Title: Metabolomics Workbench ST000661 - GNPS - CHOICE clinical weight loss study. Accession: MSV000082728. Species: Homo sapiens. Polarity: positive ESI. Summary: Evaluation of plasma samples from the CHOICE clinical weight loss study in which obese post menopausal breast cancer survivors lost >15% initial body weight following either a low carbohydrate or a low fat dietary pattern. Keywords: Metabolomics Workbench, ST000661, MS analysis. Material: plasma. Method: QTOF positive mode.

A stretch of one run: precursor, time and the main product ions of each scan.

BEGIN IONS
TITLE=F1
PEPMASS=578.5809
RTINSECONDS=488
578.5874 100
266.2825 40
560.5760 33
312.3233 22
284.2969 11
560.6125 3
END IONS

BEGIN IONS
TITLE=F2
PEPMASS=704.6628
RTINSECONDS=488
704.6658 100
59.0637 13
184.0721 10
185.0797 2
282.2901 2
END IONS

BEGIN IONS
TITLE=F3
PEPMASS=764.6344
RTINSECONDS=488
579.5370 100
764.6458 42
491.3719 41
575.5026 19
282.2737 9
467.3723 8
493.3898 8
184.0691 7
465.3526 6
327.2933 6
END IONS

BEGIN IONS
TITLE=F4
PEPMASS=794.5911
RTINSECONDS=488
184.0752 100
699.2664 12
579.5302 6
END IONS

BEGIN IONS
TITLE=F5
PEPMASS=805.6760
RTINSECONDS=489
184.0716 100
185.0772 32
186.0764 22
622.4895 14
746.4761 10
59.0659 5
187.0808 5
59.0750 4
746.4924 3
745.4590 3
END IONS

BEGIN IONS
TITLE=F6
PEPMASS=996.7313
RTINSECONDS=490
996.7258 100
802.6697 88
936.6600 77
184.0713 32
902.6902 17
936.7115 12
833.5482 11
877.5803 9
902.7221 7
935.6580 4
END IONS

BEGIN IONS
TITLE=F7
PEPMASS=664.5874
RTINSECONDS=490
629.5457 100
664.5817 62
646.6105 34
337.2780 33
365.3042 27
339.2936 23
647.5614 23
367.3185 21
628.5929 17
264.2721 15
END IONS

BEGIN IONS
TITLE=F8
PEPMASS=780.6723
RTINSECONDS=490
780.6673 100
264.2674 13
597.4841 4
600.6048 4
618.6168 3
250.2531 3
602.6236 3
721.4802 2
588.6074 2
184.0729 2
END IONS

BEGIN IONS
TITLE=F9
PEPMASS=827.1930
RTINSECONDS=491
827.1883 100
816.7015 22
184.0725 11
815.6872 10
815.7113 7
778.6074 6
632.6368 5
654.6146 3
797.6457 3
779.6125 3
END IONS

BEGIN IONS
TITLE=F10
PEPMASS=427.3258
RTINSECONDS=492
427.3275 100
232.9891 38
418.3236 37
185.1180 33
264.2694 16
162.9483 15
222.0161 12
104.1044 4
86.0978 2
END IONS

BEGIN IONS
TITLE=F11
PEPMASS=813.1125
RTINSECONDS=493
619.0090 100
813.1219 63
618.0052 36
632.6208 27
184.0736 25
265.2754 16
779.6423 15
502.3303 12
619.0419 4
340.8804 3
END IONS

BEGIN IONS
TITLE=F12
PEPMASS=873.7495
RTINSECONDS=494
815.6996 100
184.0730 25
873.7413 22
814.5699 7
END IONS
